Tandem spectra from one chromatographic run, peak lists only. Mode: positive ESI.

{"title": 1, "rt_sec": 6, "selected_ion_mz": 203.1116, "peakList": [[82.9959,100],[83.0807,6],[84.9578,8],[101.0052,99],[101.9470,22],[102.0877,12],[102.1241,16],[111.0049,16],[125.0196,7],[128.9481,36],[142.9715,8],[143.0131,15],[143.0486,84],[161.0894,24],[161.9706,13],[162.0028,12],[173.0971,10],[186.1028,26]]}

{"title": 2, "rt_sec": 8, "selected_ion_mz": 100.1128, "peakList": [[53.0390,4],[55.0550,100],[83.0833,77]]}

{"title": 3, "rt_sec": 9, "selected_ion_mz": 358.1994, "peakList": [[98.9757,2],[152.0615,3],[165.0694,3],[196.9141,2],[228.0989,2],[229.0399,4],[256.9651,67],[274.9729,2],[297.9867,4],[341.0931,100],[358.2007,11]]}

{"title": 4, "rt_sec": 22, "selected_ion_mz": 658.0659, "peakList": [[112.8941,62],[136.9385,44],[218.9424,36],[260.9241,35],[268.8316,32],[276.8996,100],[284.9720,52],[292.8745,82],[300.9444,49],[316.9174,32],[464.9519,34],[494.0074,44],[560.0238,36],[575.7919,32],[622.2125,37],[630.1616,33],[649.2987,32],[658.0665,34]]}

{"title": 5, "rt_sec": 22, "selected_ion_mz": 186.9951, "peakList": [[104.9887,100],[112.8915,11]]}

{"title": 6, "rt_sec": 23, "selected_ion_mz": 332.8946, "peakList": [[136.9403,100],[234.9182,78],[332.8926,34]]}

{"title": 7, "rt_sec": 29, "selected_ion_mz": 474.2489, "peakList": [[59.0630,3],[70.0668,1],[88.0771,17],[88.1135,14],[105.0693,1],[119.0857,1],[121.0645,1],[219.1774,1],[267.1239,1],[387.1797,6],[415.2115,2],[474.2544,100]]}

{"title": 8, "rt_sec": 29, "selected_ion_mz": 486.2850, "peakList": [[55.0573,2],[83.0871,6],[100.1132,55],[105.0708,4],[121.0652,2],[267.1215,2],[387.1805,14],[484.7360,2],[486.2838,100]]}

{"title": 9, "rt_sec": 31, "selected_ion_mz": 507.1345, "peakList": [[409.1543,6],[425.1350,100],[443.9175,4],[447.0991,3],[507.1375,22]]}

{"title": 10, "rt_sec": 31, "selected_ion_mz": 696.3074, "peakList": [[119.0907,12],[281.1340,4],[282.1572,4],[282.1762,10],[310.1412,63],[383.9672,11],[383.9862,5],[409.1530,16],[415.1967,10],[415.2099,47],[432.2376,35],[437.2005,16],[438.2075,20],[453.1625,30],[454.1757,49],[456.1724,11],[581.5326,4],[696.3154,100]]}

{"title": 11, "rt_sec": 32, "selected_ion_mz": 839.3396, "peakList": [[425.1358,30],[453.1663,100],[839.3384,12]]}

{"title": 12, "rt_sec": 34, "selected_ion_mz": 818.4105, "peakList": [[119.0858,11],[135.0803,3],[281.1375,6],[387.1805,26],[404.2076,15],[415.2120,100],[432.2385,47],[818.4117,25]]}

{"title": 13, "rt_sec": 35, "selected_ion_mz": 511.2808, "peakList": [[97.0769,32],[271.0288,4],[412.2068,3],[437.1731,4],[437.1982,15],[453.1665,100],[511.2844,68]]}

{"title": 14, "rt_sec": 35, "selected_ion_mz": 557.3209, "peakList": [[84.0794,3],[101.1101,6],[119.0871,5],[142.1372,3],[143.1173,100],[143.1539,36],[323.1546,2],[415.2067,4],[437.1691,5],[437.1869,2],[437.2063,2],[453.1619,8],[497.1570,4],[497.1867,5],[497.2055,11],[557.3224,53]]}

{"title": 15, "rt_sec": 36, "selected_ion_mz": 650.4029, "peakList": [[86.0972,2],[119.0852,3],[135.0810,2],[219.1736,47],[235.1806,53],[236.1397,4],[236.1827,33],[281.1443,2],[415.2090,20],[417.2180,2],[432.2384,5],[437.1964,11],[438.2037,2],[453.1773,1],[454.1732,8],[650.4036,100]]}

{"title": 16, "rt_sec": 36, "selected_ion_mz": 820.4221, "peakList": [[119.0853,20],[120.0873,7],[282.1407,6],[387.1786,19],[388.1822,27],[389.1806,15],[404.2089,14],[405.2099,18],[406.2130,7],[406.2788,6],[415.2107,67],[416.2138,100],[417.2178,67],[432.2376,40],[433.2388,40],[434.2446,34],[454.1672,5],[820.4199,56]]}

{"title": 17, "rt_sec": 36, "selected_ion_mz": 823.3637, "peakList": [[409.1611,25],[437.1938,100],[453.1658,2],[823.3634,31]]}

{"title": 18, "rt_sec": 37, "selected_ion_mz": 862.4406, "peakList": [[119.0862,12],[135.0795,3],[281.1411,8],[295.1230,3],[297.1320,11],[415.2105,100],[431.2042,16],[432.2371,38],[448.2309,11],[453.1783,2],[862.4372,33]]}

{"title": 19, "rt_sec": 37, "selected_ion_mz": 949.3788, "peakList": [[437.1912,3],[453.1666,100],[475.1494,4],[533.4757,2],[535.1639,72],[535.2206,5],[535.2637,2],[867.3261,2],[889.3507,25],[949.3687,65]]}

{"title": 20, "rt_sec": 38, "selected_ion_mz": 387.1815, "peakList": [[69.0356,1],[77.0398,1],[79.0550,2],[93.0712,1],[105.0703,42],[119.0497,1],[121.0650,7],[133.0667,2],[147.0639,2],[175.0148,19],[227.0451,2],[231.0784,4],[267.1217,3],[275.0678,5],[281.1049,2],[331.1290,55],[369.1990,3],[387.1868,100]]}

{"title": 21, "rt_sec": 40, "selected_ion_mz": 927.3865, "peakList": [[453.1618,11],[513.1776,100],[867.3586,21],[927.3796,47]]}

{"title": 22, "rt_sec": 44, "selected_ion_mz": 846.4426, "peakList": [[119.0860,11],[135.0809,4],[281.1388,10],[295.1181,3],[397.2013,3],[415.2107,100],[432.2377,29],[846.4407,12]]}

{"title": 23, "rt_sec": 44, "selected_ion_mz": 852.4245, "peakList": [[437.1925,100],[438.1970,99]]}

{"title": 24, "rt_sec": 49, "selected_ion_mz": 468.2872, "peakList": [[55.0580,1],[83.0878,2],[100.1129,29],[133.0914,1],[184.0744,1],[239.1513,1],[283.1759,1],[313.1171,1],[331.1226,1],[369.1789,1],[394.0797,1],[395.0887,1],[395.1111,1],[427.1438,1],[433.3257,1],[451.1638,3],[451.3622,1],[468.2869,100]]}

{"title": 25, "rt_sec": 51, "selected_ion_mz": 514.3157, "peakList": [[55.0578,3],[83.0872,9],[100.1132,81],[119.0861,38],[135.0807,10],[281.1386,8],[295.1179,2],[397.2001,2],[415.2117,71],[512.6786,2],[514.3149,100]]}

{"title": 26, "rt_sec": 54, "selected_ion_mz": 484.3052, "peakList": [[55.0581,1],[83.0869,2],[88.0773,6],[88.1136,10],[100.1132,24],[119.0866,1],[133.0648,6],[251.1272,8],[263.1284,1],[385.2010,2],[397.2015,2],[403.3558,2],[413.3428,2],[431.3512,3],[449.3594,2],[467.3658,1],[467.3831,1],[484.3035,100]]}

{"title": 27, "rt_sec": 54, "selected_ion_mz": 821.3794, "peakList": [[407.1834,100],[437.1925,97],[453.1675,13],[821.3855,49]]}

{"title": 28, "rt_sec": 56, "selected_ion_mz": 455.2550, "peakList": [[59.0632,25],[100.1129,1],[119.0851,9],[120.0883,4],[133.0642,1],[304.1569,1],[337.2082,1],[395.1576,1],[395.1701,1],[395.2066,1],[438.2352,14],[438.3318,1],[453.7497,1],[455.2545,100]]}

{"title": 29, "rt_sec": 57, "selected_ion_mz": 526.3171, "peakList": [[83.0871,2],[100.1134,16],[119.0855,4],[249.1816,2],[365.1527,2],[397.1031,1],[397.1312,2],[405.9489,3],[427.2131,11],[452.1691,1],[453.1724,5],[470.1186,1],[473.3625,4],[491.3729,5],[509.2773,1],[509.3750,2],[509.3957,3],[526.3157,100]]}

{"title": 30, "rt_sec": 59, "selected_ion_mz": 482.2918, "peakList": [[100.1127,19],[119.0846,4],[177.1149,3],[184.0714,2],[283.1709,5],[315.2307,4],[331.2658,5],[383.3255,2],[387.3255,3],[401.3440,7],[411.3216,4],[419.3481,3],[422.1867,5],[429.3370,18],[437.2290,4],[447.3492,23],[465.3575,29],[482.2913,100]]}

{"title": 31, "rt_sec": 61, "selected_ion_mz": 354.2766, "peakList": [[88.0770,5],[88.1135,100],[98.9849,7],[155.0468,3],[211.1086,4],[267.1709,11],[354.2765,37]]}

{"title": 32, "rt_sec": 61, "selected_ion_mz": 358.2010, "peakList": [[59.0622,5],[77.0377,2],[88.0769,2],[91.0558,4],[152.0629,4],[165.0685,3],[167.0842,2],[173.1310,2],[196.9117,3],[205.0894,3],[228.0558,2],[229.0384,6],[256.9640,43],[313.1427,8],[341.0948,100],[341.1803,8],[341.2150,3]]}

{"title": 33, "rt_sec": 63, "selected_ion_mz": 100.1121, "peakList": [[53.0430,4],[55.0580,100],[83.0877,69],[100.1142,61]]}

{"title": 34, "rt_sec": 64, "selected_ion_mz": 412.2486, "peakList": [[83.0878,6],[100.1137,78],[133.0642,6],[146.1522,2],[149.0268,2],[161.0970,2],[199.1181,4],[217.1245,3],[245.1174,7],[245.1306,2],[261.1145,2],[359.2869,6],[377.3049,9],[395.3140,3],[412.2473,100]]}

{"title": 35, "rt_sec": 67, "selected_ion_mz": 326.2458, "peakList": [[59.0628,37],[60.0644,9],[60.0825,10],[80.9742,4],[98.9850,76],[105.0733,3],[133.0626,6],[155.0481,32],[211.1087,37],[229.1089,4],[235.1708,4],[266.1454,6],[267.1734,100],[281.1608,5],[284.1542,3],[285.1758,4],[309.2235,4],[309.2651,3]]}

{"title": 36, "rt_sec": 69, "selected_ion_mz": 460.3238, "peakList": [[100.1133,16],[107.0870,3],[119.0856,60],[133.0647,23],[135.0800,18],[187.1123,5],[231.1028,8],[233.1143,4],[249.1126,26],[281.1390,10],[291.1573,7],[295.1160,2],[309.1720,9],[397.1991,4],[415.2108,100],[419.1817,15],[425.2299,11],[460.3232,41]]}

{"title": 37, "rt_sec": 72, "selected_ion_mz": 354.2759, "peakList": [[88.0763,13],[88.1135,100],[98.9853,5],[155.0473,3],[211.1104,4],[267.1736,9],[354.2764,54]]}

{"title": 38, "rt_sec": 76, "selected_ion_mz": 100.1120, "peakList": [[53.0420,4],[55.0577,100],[83.0873,74],[100.1141,59]]}

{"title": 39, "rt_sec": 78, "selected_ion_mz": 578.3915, "peakList": [[104.1074,2],[184.0730,13],[502.3278,7],[520.3395,100],[578.3903,14]]}

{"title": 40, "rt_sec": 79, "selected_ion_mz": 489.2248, "peakList": [[59.0633,26],[107.0868,2],[119.0844,1],[119.0903,2],[120.0850,1],[134.0665,3],[135.0726,1],[136.0789,1],[233.1098,1],[249.1228,1],[250.1153,3],[392.3436,1],[416.2130,10],[433.1313,5],[471.3464,2],[472.2760,14],[489.2259,100]]}

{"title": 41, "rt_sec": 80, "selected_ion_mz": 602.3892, "peakList": [[104.1076,2],[184.0735,7],[526.3276,6],[544.3404,100],[602.3928,11]]}

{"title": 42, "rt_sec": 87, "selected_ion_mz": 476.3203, "peakList": [[74.0982,55],[271.2077,1],[310.1499,1],[317.1756,3],[375.1029,2],[393.2234,2],[403.2386,2],[420.2327,2],[431.1718,30],[435.1125,1],[441.3185,2],[459.1714,1],[476.3214,100]]}

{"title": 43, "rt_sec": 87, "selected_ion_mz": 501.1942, "peakList": [[99.0911,4],[184.9771,6],[197.0499,5],[212.9730,5],[223.0234,12],[269.0307,7],[273.1683,6],[283.0499,6],[283.0850,27],[287.0498,4],[297.0972,5],[325.0882,3],[338.2896,3],[357.1580,17],[399.1643,5],[441.1805,8],[459.1941,62],[501.2017,100]]}

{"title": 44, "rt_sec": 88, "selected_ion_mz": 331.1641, "peakList": [[91.0532,42],[92.0592,39],[98.9834,61],[131.0205,17],[149.0247,66],[150.0270,32],[174.9916,23],[176.9897,23],[205.0864,21],[206.0888,15],[215.0821,17],[220.1233,69],[235.1450,51],[252.9956,28],[271.1563,17],[314.1510,100],[314.1799,21],[331.1640,27]]}

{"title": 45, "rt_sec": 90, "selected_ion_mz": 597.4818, "peakList": [[59.0627,14],[104.1070,11],[184.0711,11],[219.1702,4],[334.1633,4],[431.1868,5],[457.3454,4],[479.2741,6],[480.3097,5],[496.3389,75],[497.3438,17],[498.2951,4],[498.3489,40],[517.3506,4],[535.2906,16],[537.2902,5],[580.1523,7],[597.4769,100]]}

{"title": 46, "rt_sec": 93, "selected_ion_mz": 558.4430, "peakList": [[89.0612,3],[104.1081,1],[133.0860,5],[134.0872,2],[177.1128,3],[329.2116,1],[371.2297,5],[372.2294,13],[373.2324,17],[499.2134,2],[500.3394,2],[505.4035,2],[518.3212,1],[523.4258,9],[526.8078,2],[527.3057,2],[541.4323,12],[558.4456,100]]}

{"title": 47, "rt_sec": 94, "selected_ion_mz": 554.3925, "peakList": [[104.1074,3],[184.0728,13],[478.3274,8],[496.3387,100],[554.3926,13]]}

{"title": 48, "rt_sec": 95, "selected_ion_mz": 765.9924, "peakList": [[104.1060,2],[459.2460,25],[518.3196,100],[519.3302,2]]}

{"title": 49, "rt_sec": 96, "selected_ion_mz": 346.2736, "peakList": [[98.9842,13],[100.1112,2],[174.9923,15],[176.9927,6],[194.0276,2],[214.0479,3],[250.9950,8],[252.9951,12],[284.0201,4],[286.1705,2],[302.0201,3],[311.2140,2],[329.0060,41],[329.0716,6],[329.1689,2],[329.2201,3],[329.2443,3],[346.2767,100]]}

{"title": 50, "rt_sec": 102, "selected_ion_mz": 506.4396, "peakList": [[83.0869,1],[88.1114,1],[100.1125,16],[133.0863,1],[184.0711,1],[239.1496,3],[407.3308,3],[433.1619,4],[446.1840,2],[447.1732,1],[461.1830,10],[470.4075,1],[489.2218,2],[489.3427,1],[489.3708,1],[506.4420,100]]}

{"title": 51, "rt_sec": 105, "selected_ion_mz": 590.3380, "peakList": [[100.1128,6],[165.0304,3],[183.0397,10],[229.0021,26],[379.1093,9],[417.1664,2],[435.1691,100],[491.2318,44],[493.4141,10],[510.4353,21],[590.3319,95]]}

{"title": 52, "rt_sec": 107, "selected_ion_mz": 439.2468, "peakList": [[263.1299,2],[319.1939,100],[320.1964,3],[337.2137,2],[379.2159,18],[439.2477,28]]}

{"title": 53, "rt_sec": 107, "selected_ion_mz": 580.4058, "peakList": [[184.0732,11],[504.3479,6],[522.3547,100],[580.4083,15]]}

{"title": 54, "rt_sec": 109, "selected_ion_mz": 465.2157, "peakList": [[119.0850,11],[167.0576,5],[197.0741,8],[220.1251,32],[223.1476,12],[225.0732,10],[235.1482,100],[236.1611,7],[237.1629,30],[259.0148,10],[281.1114,9],[313.1378,13],[331.1466,46],[405.1978,4],[430.3287,6],[447.3636,5],[448.3510,10],[465.2171,17]]}

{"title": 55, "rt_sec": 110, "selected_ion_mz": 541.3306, "peakList": [[104.1094,8],[163.1084,12],[184.0798,5],[219.1740,52],[393.1558,9],[457.2087,5],[468.2348,4],[481.1738,24],[481.2443,5],[483.3665,6],[488.4060,10],[504.3421,23],[505.4236,8],[506.4297,6],[511.7814,6],[523.4303,11],[524.4518,5],[541.3313,100]]}

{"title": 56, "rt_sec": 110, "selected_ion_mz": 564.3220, "peakList": [[100.1141,11],[119.0851,3],[133.0657,2],[216.1720,2],[220.1230,6],[223.1471,5],[225.0701,2],[235.1485,37],[237.1653,5],[299.1203,2],[313.1363,8],[331.1452,20],[339.2499,3],[340.2542,4],[413.1929,3],[465.2181,13],[547.2635,5],[564.3228,100]]}

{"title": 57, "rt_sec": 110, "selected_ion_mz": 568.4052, "peakList": [[184.0720,21],[492.3410,5],[510.3556,100],[568.4086,17]]}

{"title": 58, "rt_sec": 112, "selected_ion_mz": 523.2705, "peakList": [[59.0639,20],[86.0984,5],[104.1077,23],[105.1099,4],[124.9997,9],[184.0741,98],[185.0754,26],[339.2874,4],[340.2929,6],[359.1866,6],[403.1979,7],[446.2708,6],[469.4036,5],[505.3475,60],[521.6830,5],[523.2693,100]]}

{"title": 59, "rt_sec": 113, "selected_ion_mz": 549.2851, "peakList": [[59.0622,4],[104.1082,3],[119.0863,3],[120.0913,1],[133.0624,1],[184.0747,4],[263.1279,2],[397.2016,2],[398.1996,2],[412.1797,1],[435.1687,2],[437.1939,8],[489.2156,1],[490.2417,7],[504.2496,1],[531.3685,1],[532.2764,17],[549.2885,100]]}

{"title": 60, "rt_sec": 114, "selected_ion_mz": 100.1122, "peakList": [[53.0427,4],[55.0577,100],[83.0876,70],[100.1144,57]]}

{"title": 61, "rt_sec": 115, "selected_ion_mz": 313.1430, "peakList": [[91.0547,93],[100.1110,9],[127.0208,4],[149.0227,100],[149.0441,2],[205.0864,38],[220.1362,8],[235.1492,4],[313.1399,57]]}

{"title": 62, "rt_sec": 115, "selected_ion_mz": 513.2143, "peakList": [[104.1056,3],[184.0738,10],[185.0730,6],[186.0742,5],[187.0797,4],[250.9814,2],[457.1526,100],[494.3533,5],[495.3448,3],[513.2098,37]]}

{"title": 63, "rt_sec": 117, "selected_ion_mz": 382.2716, "peakList": [[59.0660,7],[83.0834,7],[84.0835,10],[88.1146,6],[100.1127,100],[120.0921,7],[133.0659,9],[203.1399,8],[213.1185,9],[283.1825,23],[322.1779,15],[322.2000,8],[324.1645,5],[340.1845,25],[347.2634,8],[365.2937,6],[365.3096,9],[382.2710,85]]}

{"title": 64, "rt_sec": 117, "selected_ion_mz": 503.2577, "peakList": [[83.0496,3],[88.0781,3],[133.0646,5],[171.1237,2],[175.0158,2],[227.0446,8],[228.9981,2],[239.0474,2],[257.0558,7],[283.1061,3],[313.1214,33],[361.1057,2],[369.1805,6],[379.1039,2],[391.1361,4],[444.2720,4],[447.1917,54],[503.2545,100]]}

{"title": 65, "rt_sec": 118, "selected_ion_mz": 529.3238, "peakList": [[104.1062,7],[162.9459,3],[181.0301,1],[240.1014,2],[327.2925,5],[328.2078,2],[329.2061,4],[330.2082,2],[346.0047,2],[433.1953,2],[445.2014,3],[489.2225,2],[492.2762,3],[492.3410,15],[499.7916,5],[512.4099,2],[527.6420,3],[529.3308,100]]}

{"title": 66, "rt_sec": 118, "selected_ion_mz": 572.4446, "peakList": [[89.0616,14],[90.0632,6],[113.0958,9],[133.0858,27],[134.0883,15],[177.1126,20],[178.1136,8],[328.2000,7],[371.2289,32],[372.2275,76],[373.2342,100],[456.1383,6],[512.2019,14],[514.3609,13],[531.1472,8],[531.1767,16],[533.3464,13],[555.4342,24]]}

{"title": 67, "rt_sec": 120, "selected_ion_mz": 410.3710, "peakList": [[57.0734,3],[59.0632,26],[100.1129,7],[151.0748,7],[165.0892,5],[166.0976,4],[177.0905,5],[191.1064,3],[266.1844,3],[294.2140,4],[308.2309,4],[322.2473,4],[336.2620,4],[369.2123,8],[375.2595,5],[392.3202,7],[393.2616,4],[410.3730,100]]}

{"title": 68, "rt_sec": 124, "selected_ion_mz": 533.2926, "peakList": [[119.0855,100],[120.0886,52],[121.0917,9],[133.0658,18],[134.0697,8],[135.0793,7],[236.1527,10],[237.1651,9],[244.1025,5],[264.1253,9],[265.1324,6],[309.1295,6],[328.2754,6],[412.1817,9],[413.1869,24],[473.2816,5],[474.2700,20],[488.2500,5]]}

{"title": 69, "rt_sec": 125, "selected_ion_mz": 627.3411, "peakList": [[97.0765,36],[139.1245,9],[231.1699,3],[415.2513,3],[542.3186,1],[610.1674,2],[627.3403,100]]}

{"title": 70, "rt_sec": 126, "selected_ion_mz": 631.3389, "peakList": [[83.0872,3],[100.1133,27],[101.1144,9],[119.0860,29],[120.0891,9],[133.0647,8],[134.0682,2],[263.1278,11],[264.1310,6],[307.1173,5],[308.1219,3],[397.2010,9],[398.2035,14],[411.1797,4],[412.1823,7],[531.2726,25],[532.2767,100],[629.3676,3]]}

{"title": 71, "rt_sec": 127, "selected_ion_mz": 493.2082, "peakList": [[215.1443,4],[223.0507,10],[243.1758,2],[271.2055,10],[279.1140,13],[321.0298,16],[335.1772,24],[377.0912,35],[433.1536,100],[493.2116,6]]}

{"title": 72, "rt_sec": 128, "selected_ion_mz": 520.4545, "peakList": [[83.0874,1],[89.0604,1],[100.1125,16],[184.0702,4],[215.1330,1],[239.1483,2],[313.1194,3],[421.3512,3],[433.1567,1],[447.1887,3],[467.3898,1],[502.3309,1],[502.3986,1],[503.2529,15],[503.3031,1],[503.4162,2],[518.8121,2],[520.4561,100]]}

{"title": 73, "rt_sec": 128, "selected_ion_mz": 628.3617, "peakList": [[89.0611,9],[97.0773,10],[119.0849,4],[133.0854,18],[177.1115,12],[221.1393,5],[309.1884,3],[327.1988,6],[371.2283,4],[397.1966,4],[415.2534,89],[531.2692,11],[546.3467,6],[553.2392,4],[553.2626,3],[611.4466,2],[611.4709,11],[628.3550,100]]}

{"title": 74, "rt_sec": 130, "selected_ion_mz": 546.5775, "peakList": [[86.0980,2],[146.9817,24],[341.3054,36],[487.2787,100]]}

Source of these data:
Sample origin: Homo sapiens
Method: reversed-phase LC-MS, positive mode, QTOF
Clinical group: scleroderma, high risk, borderline pulmonary pressures
Material: plasma
Treatment: rest
Data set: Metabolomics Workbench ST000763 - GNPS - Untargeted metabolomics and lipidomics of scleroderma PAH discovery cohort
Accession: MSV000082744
